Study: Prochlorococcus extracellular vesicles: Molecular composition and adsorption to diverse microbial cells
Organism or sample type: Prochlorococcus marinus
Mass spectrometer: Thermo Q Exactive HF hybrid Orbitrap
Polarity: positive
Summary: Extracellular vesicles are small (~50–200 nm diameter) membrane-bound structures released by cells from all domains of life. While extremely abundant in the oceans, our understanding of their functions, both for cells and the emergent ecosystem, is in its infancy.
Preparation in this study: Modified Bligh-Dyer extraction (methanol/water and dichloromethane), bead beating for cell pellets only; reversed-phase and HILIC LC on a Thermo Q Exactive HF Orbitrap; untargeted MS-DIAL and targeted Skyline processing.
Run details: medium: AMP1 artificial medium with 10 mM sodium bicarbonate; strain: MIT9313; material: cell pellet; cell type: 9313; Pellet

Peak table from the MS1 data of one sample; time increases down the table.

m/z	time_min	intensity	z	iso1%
834.286	22.84	4.7e5	-	-
470.870	22.84	4.3e5	-	-
170.983	22.84	3.9e5	-	-
712.259	22.84	3.7e5	-	-
748.332	22.84	3.6e5	2	69
249.965	22.84	2.9e5	-	-
763.267	22.84	2.7e5	2	79
659.276	22.84	2.4e5	-	-
426.905	22.84	1.3e5	-	-
170.950	22.85	7.1e5	-	-
382.890	22.85	7.1e5	-	-
90.977	22.85	7.0e5	-	-
316.921	22.85	6.5e5	-	-
721.779	22.85	5.9e5	1	68
865.286	22.85	5.5e5	2	78
899.730	22.85	4.6e5	-	-
700.835	22.85	4.6e5	-	-
364.905	22.85	4.1e5	-	-
682.798	22.85	3.5e5	-	-
315.937	22.85	3.5e5	-	-
448.848	22.85	3.4e5	-	-
700.799	22.85	3.4e5	-	-
224.030	22.85	3.2e5	-	-
660.817	22.85	2.8e5	-	-
460.860	22.85	2.5e5	-	-
708.312	22.85	1.4e5	-	-
765.239	22.85	1.3e5	-	-
572.851	22.87	6.5e5	-	-
868.729	22.87	5.7e5	-	-
832.313	22.87	5.0e5	-	-
784.817	22.87	4.6e5	-	-
887.268	22.87	4.3e5	-	-
781.303	22.87	4.2e5	-	-
717.331	22.87	4.2e5	-	-
554.852	22.87	3.8e5	-	-
601.846	22.87	3.6e5	-	-
359.881	22.87	3.6e5	-	-
845.277	22.87	3.2e5	-	-
785.246	22.87	2.6e5	-	-
750.303	22.87	2.4e5	-	-
783.277	22.87	2.1e5	-	-
132.003	22.87	1.9e5	-	-
697.322	22.87	1.4e5	-	-
828.742	22.87	1.4e5	-	-
454.843	22.87	1.2e5	-	-
142.097	22.87	1.1e5	-	-
877.748	22.88	7.1e5	-	-
759.322	22.88	6.5e5	-	-
660.784	22.88	5.9e5	-	-
728.322	22.88	5.7e5	2	53
879.720	22.88	5.2e5	-	-
838.229	22.88	4.0e5	-	-
616.815	22.88	3.2e5	-	-
856.268	22.88	3.0e5	-	-
810.742	22.88	2.9e5	-	-
82.027	22.88	2.8e5	-	-
710.286	22.88	1.3e5	-	-
118.065	22.88	1.3e5	-	-
868.799	22.88	1.3e5	-	-
334.898	22.88	1.1e5	-	-
509.851	22.90	7.8e5	-	-
740.783	22.90	7.3e5	-	-
111.092	22.90	6.9e5	-	-
823.294	22.90	6.5e5	-	-
806.728	22.90	6.4e5	-	-
531.834	22.90	5.6e5	-	-
623.829	22.90	4.1e5	-	-
462.878	22.90	3.4e5	-	-
761.295	22.90	3.1e5	-	-
276.940	22.90	2.8e5	-	-
528.851	22.90	2.6e5	-	-
744.798	22.90	2.2e5	-	-
858.238	22.90	1.4e5	-	-
299.905	22.90	1.4e5	-	-
888.709	22.91	7.5e5	-	-
890.708	22.91	7.1e5	-	-
765.742	22.91	6.2e5	-	-
897.757	22.91	5.8e5	-	-
421.901	22.91	5.2e5	-	-
616.852	22.91	4.6e5	-	-
575.293	22.91	4.2e5	-	-
492.852	22.91	4.2e5	-	-
886.807	22.91	4.2e5	-	-
356.913	22.91	3.8e5	-	-
583.811	22.91	3.5e5	-	-
832.814	22.91	3.3e5	-	-
422.871	22.91	3.2e5	-	-
762.834	22.91	2.9e5	-	-
772.285	22.91	2.6e5	-	-
806.799	22.91	1.4e5	-	-
745.751	22.91	1.3e5	-	-
606.796	22.91	1.1e5	-	-
382.904	22.93	7.1e5	-	-
386.887	22.93	6.9e5	-	-
645.810	22.93	6.3e5	-	-
142.967	22.93	5.9e5	-	-
603.818	22.93	4.4e5	-	-
803.286	22.93	4.2e5	2	60
876.276	22.93	3.3e5	2	75
792.295	22.93	2.9e5	-	-
722.816	22.93	2.4e5	-	-
656.802	22.94	7.4e5	-	-
761.796	22.94	4.5e5	-	-
130.969	22.94	2.5e5	-	-
888.742	22.96	5.8e5	-	-
448.888	22.96	4.2e5	-	-
675.340	22.96	4.1e5	-	-
740.817	22.96	3.8e5	-	-
316.907	22.96	3.6e5	-	-
896.787	22.96	3.4e5	-	-
814.277	22.96	2.1e5	-	-
292.920	22.96	2.0e5	-	-
104.993	22.96	1.4e5	-	-
128.876	22.96	1.0e5	-	-
250.949	22.97	4.2e5	-	-
677.776	22.99	2.2e5	-	-
808.799	23.00	7.0e5	-	-
872.771	23.00	3.7e5	-	-
799.781	23.00	3.4e5	-	-
122.547	23.00	2.9e5	-	-
224.030	23.00	2.9e5	-	-
129.030	23.00	2.6e5	-	-
892.782	23.02	5.0e5	-	-
841.771	23.02	3.3e5	-	-
881.790	23.02	2.6e5	-	-
823.735	23.02	2.2e5	-	-
843.745	23.02	1.1e5	-	-
861.781	23.03	6.1e5	-	-
850.790	23.03	4.7e5	-	-
845.715	23.03	4.0e5	-	-
777.799	23.03	3.6e5	-	-
227.971	23.03	3.5e5	-	-
693.817	23.03	2.8e5	-	-
856.708	23.03	2.8e5	-	-
834.725	23.03	2.4e5	-	-
776.767	23.05	6.6e5	-	-
819.791	23.05	5.4e5	-	-
766.809	23.05	3.8e5	-	-
830.779	23.05	3.8e5	-	-
788.791	23.05	3.4e5	-	-
724.817	23.05	2.7e5	-	-
758.731	23.06	7.7e5	-	-
842.713	23.06	7.1e5	-	-
798.750	23.06	6.3e5	-	-
860.748	23.06	3.9e5	-	-
869.769	23.06	3.6e5	-	-
858.777	23.06	3.3e5	-	-
542.807	23.06	2.9e5	-	-
694.746	23.06	2.5e5	-	-
714.739	23.08	7.7e5	-	-
878.788	23.08	4.8e5	-	-
814.723	23.08	4.2e5	-	-
792.740	23.08	4.2e5	-	-
214.939	23.08	3.5e5	-	-
838.724	23.08	2.9e5	-	-
827.776	23.08	2.5e5	-	-
332.875	23.08	2.5e5	-	-
801.756	23.08	1.9e5	-	-
334.898	23.08	1.9e5	-	-
854.741	23.09	6.6e5	-	-
796.687	23.09	6.2e5	-	-
370.869	23.09	6.1e5	-	-
810.778	23.09	6.0e5	-	-
774.703	23.09	5.3e5	-	-
586.782	23.09	5.2e5	-	-
692.747	23.09	4.8e5	-	-
752.724	23.09	4.7e5	-	-
836.707	23.09	4.2e5	-	-
730.711	23.09	3.7e5	-	-
530.810	23.09	3.1e5	-	-
376.852	23.09	3.0e5	-	-
264.905	23.09	1.6e5	-	-
252.908	23.11	6.2e5	-	-
136.087	23.11	5.4e5	-	-
226.911	23.11	5.1e5	-	-
374.867	23.11	4.3e5	-	-
858.687	23.11	3.3e5	-	-
270.900	23.11	3.1e5	-	-
708.721	23.11	2.7e5	-	-
442.839	23.11	2.6e5	-	-
688.777	23.11	1.9e5	-	-
770.761	23.12	7.8e5	-	-
562.776	23.12	7.0e5	-	-
520.811	23.12	5.7e5	-	-
480.793	23.12	4.5e5	-	-
546.787	23.12	3.9e5	-	-
768.697	23.12	3.8e5	-	-
520.786	23.12	3.6e5	-	-
218.896	23.12	2.8e5	-	-
644.813	23.12	2.5e5	-	-
728.796	23.12	2.3e5	-	-
750.778	23.12	2.1e5	-	-
808.712	23.12	2.1e5	-	-
121.973	23.12	2.0e5	-	-
414.821	23.14	6.8e5	-	-
348.875	23.14	6.3e5	-	-
706.697	23.14	5.9e5	-	-
730.746	23.14	5.6e5	-	-
640.725	23.14	5.5e5	-	-
662.734	23.14	4.9e5	-	-
